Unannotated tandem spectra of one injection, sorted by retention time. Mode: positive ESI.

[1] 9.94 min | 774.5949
163.1070 12
184.0680 18
196.1779 10
203.1434 11
219.1724 38
220.1720 12
249.0889 9
267.0833 12
293.1922 19
305.1889 8
350.2551 8
355.0633 8
455.2905 9
497.3481 13
498.3398 18
511.3558 85
512.3709 27
513.3555 9
553.3984 19
555.4069 12
556.4208 17
568.4360 13
579.3723 9
715.4935 10
759.5648 9
772.5588 10
772.6078 11
774.5922 100

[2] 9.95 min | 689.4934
107.0821 3
133.1037 3
241.0737 7
251.0659 3
253.1155 3
257.2365 3
300.3106 3
319.1961 5
353.1126 6
382.1407 3
406.3242 3
411.3205 3
446.0259 3
447.2433 3
465.2165 5
465.2468 7
467.2628 4
521.2390 3
521.2952 4
527.4434 4
546.1255 3
577.3649 31
578.3701 13
579.3832 9
619.3801 3
628.5003 3
687.3140 4
689.4941 100

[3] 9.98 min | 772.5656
152.1061 10
166.0927 12
184.0742 25
207.1373 12
238.0727 10
263.0870 9
280.0956 8
285.0959 12
293.1732 10
293.2101 9
304.2067 8
322.2152 9
335.2184 35
387.2700 8
391.2791 63
392.2832 11
442.2750 10
486.3125 9
512.3700 8
519.3574 28
525.3182 8
575.4319 8
661.4529 10
674.4678 9
734.0148 9
769.6583 9
770.5489 13
772.5677 100

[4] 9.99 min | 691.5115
151.0781 1
155.0124 2
222.1604 2
296.8902 1
328.1388 2
337.1323 2
357.1624 1
465.2466 4
466.2454 3
467.2680 3
468.2531 1
504.3068 1
523.3583 2
575.5100 2
577.3712 10
578.3925 4
579.3943 23
580.4004 6
581.3842 1
594.7382 2
633.4344 3
689.2960 1
689.3433 2
689.4948 42
691.5117 100

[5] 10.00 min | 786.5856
113.0573 2
169.0582 2
184.0726 13
185.0778 5
185.9840 2
186.0753 3
191.1060 2
253.1685 2
253.1949 2
272.1023 4
281.1097 3
322.2246 3
421.2723 3
448.1973 2
497.3835 3
544.3326 3
575.4952 6
576.5098 3
616.5467 2
633.0164 3
672.4581 3
674.4640 10
675.4597 4
784.0668 3
784.2299 2
784.4876 5
784.5741 16
786.5827 100

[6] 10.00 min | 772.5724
148.1200 10
168.0408 12
184.0732 17
194.1045 10
194.1279 12
207.1354 15
222.1574 15
225.1470 14
248.0669 10
251.0279 17
277.1485 14
319.2133 11
322.2170 14
335.2202 97
336.2185 16
349.2338 22
350.1920 10
378.2765 17
391.2835 46
392.2841 21
393.2788 12
428.1470 13
511.3521 12
519.3592 17
559.5416 11
596.4384 10
661.4502 10
772.5688 100

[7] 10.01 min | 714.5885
117.9560 17
167.0178 15
169.0908 16
175.1464 20
177.0562 18
193.0595 15
198.0771 20
221.0448 20
223.0570 24
223.0814 14
239.0516 43
241.0720 100
253.1820 13
261.1342 16
265.2518 19
297.1373 19
306.2794 14
321.2397 16
343.2251 15
373.1981 16
395.6756 20
453.3341 15
457.2976 14
497.0232 25
516.2117 16
572.4529 14
573.4963 59
712.4589 25

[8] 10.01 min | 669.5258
127.8376 11
143.0059 12
151.0724 13
155.0738 11
167.0570 24
168.0715 14
169.0523 47
169.0865 30
179.0694 12
181.1237 12
185.0344 14
194.1214 14
195.0641 34
197.0795 86
211.0563 10
221.0421 62
223.0627 59
230.1656 14
239.0597 40
241.0723 100
241.1527 16
242.0682 19
283.2132 16
325.0054 11
338.1898 11
352.1428 11
622.0422 12
626.4248 11

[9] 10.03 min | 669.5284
121.0308 9
123.0294 14
123.0591 13
151.0736 24
164.9091 10
165.1248 9
167.9954 12
169.0489 48
169.0802 10
179.0323 23
179.0664 8
195.0653 30
221.0434 53
221.0752 21
223.0700 16
239.0528 49
241.0687 100
242.0712 20
297.1082 10
313.0916 9
324.2202 12
381.3460 9
433.3248 9
449.1614 9
505.2678 9
575.4972 11
620.2542 12
667.4357 14

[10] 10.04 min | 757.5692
120.9674 5
184.0773 2
189.1663 2
222.1684 3
267.0032 2
271.1324 2
293.1748 3
365.3027 3
367.0359 3
393.2309 3
431.1811 2
431.2504 5
432.2418 9
515.0192 3
515.3076 2
515.3809 6
516.3281 2
516.3742 4
533.3193 2
543.3633 2
583.4407 3
621.4812 3
645.4498 12
646.4527 6
691.5585 2
692.5204 2
733.9781 2
757.5697 100

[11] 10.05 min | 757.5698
145.9973 3
147.0571 3
156.9868 3
161.1319 3
164.0148 4
184.0723 14
185.0784 4
215.0524 3
221.1879 3
241.0694 4
370.2392 3
431.2494 5
431.2817 3
432.1899 3
432.2332 10
489.3501 3
515.3773 10
533.3171 2
543.3657 3
544.3587 3
601.4474 3
645.4453 18
646.4462 9
647.4211 3
690.5140 2
691.5096 4
755.4972 3
757.5688 100

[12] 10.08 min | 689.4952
124.0858 2
169.0518 2
198.0758 1
241.0625 4
265.1497 1
305.9715 1
330.8528 1
353.1180 1
355.1368 1
366.2668 1
371.2440 1
388.4646 1
403.2439 3
448.2191 1
459.2953 2
465.2423 9
466.2533 5
467.2603 5
503.2995 2
533.7427 1
539.5248 1
577.3713 28
578.3687 10
579.3952 11
580.3926 1
686.8098 2
687.7396 1
689.4954 100

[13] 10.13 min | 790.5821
117.9590 10
146.9842 9
184.0759 41
185.0751 7
219.1729 7
224.1044 8
231.0074 6
263.2332 13
272.9535 8
277.0686 7
286.0362 6
333.1433 7
349.1872 6
397.3862 6
405.7927 7
435.2786 6
445.2768 7
575.5117 38
576.5131 19
675.4591 9
678.4625 12
729.6550 6
748.5751 6
749.5190 7
786.5894 15
787.5826 13
788.5777 9
790.5746 100

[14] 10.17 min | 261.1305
115.9706 6
133.9734 7
136.0360 11
161.1056 12
163.1044 8
175.1197 20
187.0968 10
210.8852 9
215.9068 10
233.9001 12
259.1222 7
261.1277 100

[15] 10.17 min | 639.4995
111.1188 14
183.0600 12
277.0464 10
297.2852 8
313.2029 10
317.1935 11
337.2694 6
347.2030 10
349.1598 13
359.0294 11
363.3490 16
365.1039 9
435.2863 7
445.0214 10
450.2733 8
458.9852 5
474.2761 13
493.3082 12
501.3156 9
513.4003 13
514.9402 15
553.1360 5
583.8994 14
596.9473 11
622.0187 12
637.5135 17
639.4966 100

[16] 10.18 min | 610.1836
147.0598 7
149.0417 20
167.0571 14
168.0567 7
221.0829 19
222.0848 8
223.0844 5
239.0962 34
240.0912 10
266.9966 13
269.0000 9
281.0485 22
285.0110 30
286.0052 7
299.0612 38
300.0593 11
326.9612 10
355.0713 100
356.0705 12
356.1009 7
357.0676 14
359.0282 12
384.9533 7
400.9841 22
415.0411 22
418.9978 14
420.0064 9
421.0011 5

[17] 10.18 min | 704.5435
190.1199 16
191.1384 11
226.1271 21
240.1407 13
244.1254 18
245.1158 21
268.1378 13
276.1643 20
279.1952 18
281.1388 14
286.1441 98
287.1489 12
291.1201 14
304.1512 69
305.1601 25
322.1619 100
323.1679 24
332.1589 15
350.1570 43
351.1612 17
434.2949 69
435.2955 24
462.2890 46
463.2809 17
591.3812 12
592.3905 16
639.4838 55
704.5385 84

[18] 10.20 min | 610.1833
147.0631 21
149.0429 56
167.0576 15
221.0834 34
222.0831 11
225.0398 12
239.0954 27
240.0921 10
241.0896 13
266.9987 69
268.9893 9
281.0482 47
285.0087 71
286.0084 22
287.0023 16
299.0620 38
300.0576 13
341.0197 14
344.9799 12
346.9799 12
355.0668 100
356.0685 41
357.0678 27
400.9857 37
415.0336 15
416.0315 12
418.9938 11
577.1219 9

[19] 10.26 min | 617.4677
121.9558 39
164.9612 77
192.0212 61
243.9424 41
254.9262 35
268.1833 42
269.9509 57
279.8917 53
281.1028 53
329.9600 79
331.9561 35
332.3360 59
415.9556 41
425.3142 37
430.2857 46
457.9926 42
475.9790 35
478.0128 45
505.3485 46
507.3645 37
520.6088 45
540.0107 100
557.9825 42
558.5026 50
615.0907 39
615.2092 39
615.5654 43
617.4689 83

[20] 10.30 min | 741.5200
99.0805 10
123.1169 12
124.0523 12
137.1424 14
153.1298 10
158.1303 17
187.1519 13
219.1712 14
263.2370 24
264.2435 10
296.1857 15
306.2845 11
307.3157 9
325.3396 11
337.1590 9
341.1284 10
395.3614 11
458.0528 10
527.3264 9
575.4597 14
599.5154 100
600.5114 34
604.9807 11
686.4644 14
737.4977 11
739.5219 10
739.5616 11
739.7535 14

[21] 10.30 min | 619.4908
245.9413 8
267.9398 10
269.9366 21
271.9402 7
274.9221 7
281.2506 8
287.9481 16
289.9464 9
290.0114 10
291.9418 10
331.9527 16
338.3385 7
351.9631 11
353.9580 11
393.9723 34
413.9733 26
415.9717 17
416.0092 7
455.9910 32
457.9798 6
475.9922 29
476.9991 8
477.9889 47
540.0131 100
541.0061 11
558.0133 54
602.0259 7
617.4759 16

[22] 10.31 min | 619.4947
105.9824 6
137.0984 7
181.9567 8
246.9024 6
269.9438 8
289.9433 6
290.9302 8
291.9329 6
329.9695 6
331.9539 11
349.9700 7
351.9559 16
353.9638 10
354.9589 6
393.9665 12
395.9665 10
413.9749 10
415.9756 20
455.9929 22
457.9847 8
475.9927 17
477.9865 29
478.9888 12
496.0084 7
540.0104 100
558.0128 25
617.6051 7
619.5032 14

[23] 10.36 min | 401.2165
115.9658 10
116.9718 7
120.0851 6
208.0469 6
218.0348 4
230.0583 7
248.0694 4
258.0625 4
262.0537 7
271.1006 10
274.0968 7
275.1082 4
278.0612 5
294.1022 4
297.1084 6
311.0285 6
319.9707 4
324.6534 5
329.9662 5
344.1894 4
344.6561 4
345.6567 11
352.6793 100
353.1768 22
353.6758 38
354.1782 28
354.6657 10
360.7021 6

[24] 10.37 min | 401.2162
117.9607 8
131.9723 5
152.0642 7
169.9094 6
207.9878 5
232.0721 5
248.0766 5
257.9735 5
262.0574 10
264.1087 9
267.1119 5
268.9696 6
271.1109 7
278.0800 6
282.9879 6
311.9986 5
317.1345 7
344.7024 5
346.1613 6
352.6829 100
353.1901 28
353.6805 35
354.1815 27
354.8962 5
355.6902 7
378.1297 6
388.7051 7
399.3841 5

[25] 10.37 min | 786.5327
122.0949 5
123.0902 18
124.0582 5
124.0866 100
125.0803 36
125.1070 5
184.0728 18
185.0081 4
239.2388 4
263.2294 4
361.2788 4
383.0154 5
383.1387 6
456.3512 6
495.2679 36
497.2721 7
504.2407 4
551.3311 31
552.3338 21
607.3901 43
608.3949 12
609.3861 4
663.4498 15
663.4922 5
664.4558 13
665.4561 4
683.0341 4
784.4953 6

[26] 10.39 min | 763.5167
98.0625 5
99.0790 5
101.0722 100
102.1238 6
105.0687 5
119.0845 3
120.9699 12
135.1245 4
164.0073 11
179.1458 4
211.1428 3
439.1452 4
440.2089 4
461.3414 4
483.2643 4
500.2858 4
532.1796 5
602.5161 4
621.4769 12
621.5510 4
622.4869 7
664.3253 6
695.4139 4
719.4572 10
720.3920 6
720.4587 7
726.0475 6
732.0364 4

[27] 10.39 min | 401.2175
122.1075 11
123.0090 12
124.1178 10
146.9545 16
152.9689 14
159.9735 10
161.1707 12
176.9979 13
191.1503 11
205.0246 19
222.0451 10
246.1008 9
257.0311 10
262.0731 11
264.1017 16
276.0806 12
278.0866 13
287.9698 11
309.9704 12
325.1469 18
327.6537 12
342.0716 8
352.6770 100
353.1783 88
353.6747 31
354.1757 29
359.9824 14
397.9632 13

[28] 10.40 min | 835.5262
138.0498 7
168.9808 7
173.0783 100
174.0769 12
178.0971 9
226.9565 6
235.9970 10
258.0096 7
299.0559 7
335.1564 6
341.0137 8
355.0622 10
356.0585 8
361.0314 6
369.1719 6
430.0684 7
461.3338 8
471.1590 7
498.9040 7
504.9905 7
574.3257 9
608.3854 6
645.9611 8
685.4233 22
692.4670 6
801.3599 6
833.0944 20
833.6337 14

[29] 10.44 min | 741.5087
100.0701 7
106.9641 6
111.0419 8
133.9815 7
195.9250 7
223.1354 7
242.0707 5
273.1030 4
289.2240 6
323.3006 5
337.2773 6
438.9992 5
446.1971 6
549.4003 6
559.5234 5
599.5033 41
600.5087 23
615.4030 8
624.2261 4
667.3191 5
685.3710 7
685.4415 9
686.4440 11
711.5566 5
727.4541 6
738.4287 5
738.4694 11
741.5026 100

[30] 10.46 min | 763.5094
101.0737 35
120.9643 32
164.0062 56
164.0342 11
184.0654 17
219.1794 16
225.0389 11
284.1419 10
313.1644 13
327.2242 10
366.2469 15
416.2025 14
469.2179 11
529.0229 15
591.4956 10
595.4486 11
599.5048 35
600.5151 18
602.5128 12
621.4261 13
621.4928 100
622.4834 18
623.5051 14
682.9989 14
719.4659 26
720.4720 12
760.4623 12
763.5055 17

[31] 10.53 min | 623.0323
125.9930 6
165.9339 7
168.0022 8
226.9706 6
269.9274 10
287.9556 6
288.9158 6
292.9101 6
329.9468 8
331.9513 8
351.9436 8
352.9992 6
393.9675 21
394.9456 5
413.9741 25
415.9488 12
455.9886 33
457.9718 9
475.9974 25
477.9909 31
495.9846 5
540.0038 100
541.0099 19
558.0095 16
558.9944 6
559.0255 7
620.3580 7
623.0283 76

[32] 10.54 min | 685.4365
140.0668 3
229.0232 3
245.0788 3
270.2771 3
325.2070 2
366.9785 3
402.3253 4
409.1803 3
457.2493 2
469.1971 3
472.3727 3
476.1412 3
551.3334 4
554.0128 3
559.4985 3
563.3796 2
591.3711 2
593.2775 2
615.4958 37
616.4983 15
617.4989 9
619.9808 4
652.4565 3
671.1287 4
673.1342 3
682.2900 4
683.4250 2
685.4355 100

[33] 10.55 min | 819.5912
115.9586 9
189.1484 8
209.0594 9
226.9576 14
227.0271 12
307.1137 15
308.1490 8
428.2241 8
449.3953 10
469.1975 9
511.3690 11
573.5508 9
575.3156 10
580.0747 10
602.5174 11
662.4529 8
674.9746 9
680.8799 12
685.4337 10
705.4052 7
705.4438 8
707.4837 14
763.5344 8
786.5026 9
815.5623 8
817.1151 12
817.5633 42
819.5895 100

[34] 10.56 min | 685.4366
123.0426 2
175.1313 4
218.0275 3
273.1678 2
278.1633 3
282.2804 2
311.2456 3
329.2358 3
334.0964 3
345.2237 3
375.2717 3
398.3091 3
400.3085 3
409.2869 3
415.3275 3
423.3231 2
479.9872 3
490.1315 3
512.9293 3
516.3339 2
516.9972 2
560.5052 3
585.4905 3
615.4912 55
616.4966 27
618.5410 2
619.4669 2
685.4293 100

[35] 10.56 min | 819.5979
151.0420 6
158.0963 6
209.1498 5
213.0083 6
268.9998 8
279.0031 5
287.0301 5
298.9723 5
306.1427 5
391.3049 6
431.1429 9
551.0530 7
590.3798 5
595.3372 5
615.4877 8
685.0302 5
685.4324 10
706.4628 7
707.4758 16
708.4720 11
749.2227 5
749.4418 5
749.5000 6
750.6119 5
772.5037 5
797.5534 6
817.5850 31
819.5942 100

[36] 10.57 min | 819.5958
256.0426 4
261.1385 4
388.2123 5
418.2601 5
503.3020 5
593.6523 4
615.4967 6
617.3860 5
621.0352 4
629.9666 5
633.4085 5
652.9258 5
681.2909 4
682.2849 5
705.4530 11
707.4716 17
707.5639 4
709.4863 4
710.4619 4
749.2290 4
750.6293 5
751.1477 6
754.9575 4
775.0427 4
775.1447 4
802.8944 5
817.5789 24
819.5914 100

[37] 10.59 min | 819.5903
183.1741 7
276.9832 6
306.1307 7
451.0534 7
453.9405 7
468.1548 9
470.4218 6
493.2920 7
510.9789 6
517.0272 7
542.9826 6
553.8639 7
591.0519 5
593.4407 5
595.3194 5
595.3530 5
660.5377 10
681.5458 5
707.4680 9
708.4666 12
717.5690 6
736.9919 8
740.9775 5
753.4543 5
764.5344 5
817.5798 11
817.7036 7
819.5959 100

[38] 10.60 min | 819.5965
176.0054 8
176.0692 15
225.0215 13
226.9490 8
381.0927 9
391.1280 13
429.0440 8
521.3636 6
528.7829 7
542.4020 6
550.3959 10
554.2245 9
554.8562 10
570.4396 7
608.4828 7
642.5126 10
686.4469 8
689.4726 9
694.5659 5
694.6041 8
707.4728 17
708.4835 10
750.2740 5
777.0326 6
816.2610 7
817.4334 6
817.5615 12
819.5958 100

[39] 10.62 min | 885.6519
117.9486 6
226.9520 11
249.8566 8
255.0650 8
270.0000 10
286.0376 7
351.7370 13
421.2647 8
454.0618 12
519.4016 7
602.5235 7
603.0320 7
662.4193 6
683.4449 9
694.5853 7
720.6589 11
720.7039 8
737.4919 9
749.2640 9
767.4566 7
777.5321 6
817.5748 9
818.8286 7
823.9890 8
833.1030 6
882.5750 6
882.7372 11
885.6487 100

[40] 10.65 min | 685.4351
117.0895 10
137.1357 9
161.1271 8
167.9935 8
199.0284 5
226.9445 6
269.9435 7
273.1776 6
330.1389 5
337.2732 13
345.2585 8
346.2771 8
400.1624 5
468.3037 7
518.0535 7
537.2797 5
543.2641 7
554.3657 6
615.4944 39
616.5023 23
617.4946 11
618.5018 6
630.2749 5
649.4340 6
682.1798 5
682.2796 9
683.4575 6
685.4330 100

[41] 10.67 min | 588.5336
151.0778 17
219.0579 10
302.2227 9
322.9423 13
364.9446 5
389.0175 22
475.9909 15
519.0309 6
549.0732 13
558.0026 23
588.5345 100

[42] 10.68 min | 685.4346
250.9953 8
262.0613 12
312.1438 9
320.0070 12
386.3304 7
389.1765 8
488.3198 6
516.9260 5
529.8187 10
543.9388 7
547.2778 8
554.8961 11
560.8043 5
574.3671 12
581.8273 4
593.2693 7
603.0150 5
615.4974 76
616.5031 28
616.5724 10
617.7831 5
619.4410 7
624.4438 9
639.3538 6
642.9704 7
683.4747 6
685.4266 100

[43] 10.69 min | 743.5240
109.0979 13
161.9902 9
169.0087 13
180.0763 10
188.0191 9
204.9838 10
217.1020 10
275.2386 9
306.2715 10
323.2996 9
337.2776 10
351.1762 8
352.2517 8
359.3359 11
360.1782 9
426.9185 13
511.1608 10
599.5102 18
600.4880 22
601.4973 9
632.4150 10
635.4369 9
687.8158 14
689.5201 8
740.1401 9
741.0848 8
741.4993 36
743.5195 100

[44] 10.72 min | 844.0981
174.0834 44
177.0094 20
209.1214 29
290.9691 25
358.9286 16
377.0331 21
423.1268 20
463.0177 30
473.1470 16
537.4814 18
544.8744 28
553.3377 21
569.3774 25
570.0684 15
634.3625 15
642.5875 15
643.5570 28
648.9474 38
681.2724 18
717.4742 23
779.5927 20
783.7853 19
784.4804 17
798.0241 22
841.3529 16
841.4417 22
844.0872 100

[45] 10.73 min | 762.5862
120.9618 7
123.1160 5
138.9738 8
156.0667 5
158.0734 6
164.0079 11
209.1541 10
216.1385 7
261.1243 6
280.1587 9
316.1903 6
382.2284 6
392.2849 9
428.2332 7
477.2361 6
492.3215 8
599.5031 9
604.4541 14
606.4811 7
607.4796 7
621.4921 24
622.5143 7
650.4727 21
650.5615 5
651.4717 7
661.5342 5
691.6295 7
762.5891 100

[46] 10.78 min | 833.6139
147.0502 12
149.0506 12
167.1076 17
195.0992 11
222.0789 21
236.0223 14
239.0948 39
266.9966 16
267.0855 31
283.0474 12
285.1023 22
299.0603 14
301.0659 11
326.9637 11
341.0101 12
355.0732 23
356.0733 25
415.0435 29
419.9983 12
429.0981 11
490.0654 12
505.1248 12
661.4626 14
721.4972 14
764.6531 11
773.6082 22
831.6008 64
833.6164 100

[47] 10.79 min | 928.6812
231.0999 8
314.7588 16
323.2996 11
326.0781 9
357.0702 9
555.0046 8
599.4949 12
613.0214 9
631.5580 11
667.3509 7
671.4476 10
704.0493 9
774.3799 7
816.5961 9
845.5880 8
859.5066 13
868.6885 7
869.6638 17
871.6306 12
883.0801 13
883.3494 12
890.4009 15
902.0021 7
907.6577 7
925.6342 9
926.1296 14
926.6793 26
928.6886 100

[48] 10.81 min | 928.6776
164.0038 50
167.1108 45
291.0015 67
298.1414 59
303.2311 47
334.1704 44
362.1333 43
362.1614 78
381.1700 40
385.9127 41
432.1914 49
451.9356 40
585.3951 43
627.7752 49
711.2917 57
727.0080 100
756.5765 71
758.4913 43
759.6027 41
814.5842 79
816.5671 49
817.5573 46
845.0096 45
868.6536 76
869.6632 81
925.3326 51
926.1504 52
926.6841 70

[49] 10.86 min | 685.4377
148.0733 13
221.0884 11
223.0689 17
231.0226 14
239.0930 8
243.0226 13
248.0657 12
262.0391 16
299.0662 12
321.2408 9
341.0147 24
342.0202 12
346.0196 12
347.2603 14
355.0712 25
360.0189 10
396.1503 15
401.9761 13
478.3502 13
515.1329 10
551.0469 15
585.5005 12
592.2872 19
593.2980 14
615.4898 11
618.4411 15
683.2720 18
685.4373 100

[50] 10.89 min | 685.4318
154.9924 18
255.9330 14
259.0104 13
271.1276 13
299.0672 17
325.2133 9
343.2196 21
344.2144 11
354.3022 12
356.1262 14
386.3333 19
396.9557 13
400.3185 14
400.9694 13
443.2004 9
503.3081 12
513.2456 13
515.2936 18
569.7263 12
575.9785 11
616.5359 12
619.3678 20
641.3854 9
654.7784 14
682.2632 21
682.5406 11
683.4060 11
685.4308 100

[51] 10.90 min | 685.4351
115.9617 14
213.0229 11
226.0430 13
264.9272 6
285.0069 10
289.9561 11
306.8901 10
391.2984 8
443.2436 9
459.4276 11
479.0735 8
481.1264 10
496.3252 8
516.3668 13
546.2858 9
565.4989 18
585.4957 9
601.0068 11
605.9778 9
619.3419 11
643.4304 11
654.6797 7
681.2521 7
681.5479 8
683.2729 9
683.4425 10
683.5105 6
685.4315 100

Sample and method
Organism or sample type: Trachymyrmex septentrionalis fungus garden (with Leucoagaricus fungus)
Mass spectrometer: maXis
This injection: setting: Georgia (colony collection site); latitude and longitude as deposited: 33.08 N, 81.77 W; health: healthy; extract: dichloromethane-methanol 2:1; method: UPLC C18 reversed phase, maXis Q-TOF, ESI positive; material: fungus garden
Project: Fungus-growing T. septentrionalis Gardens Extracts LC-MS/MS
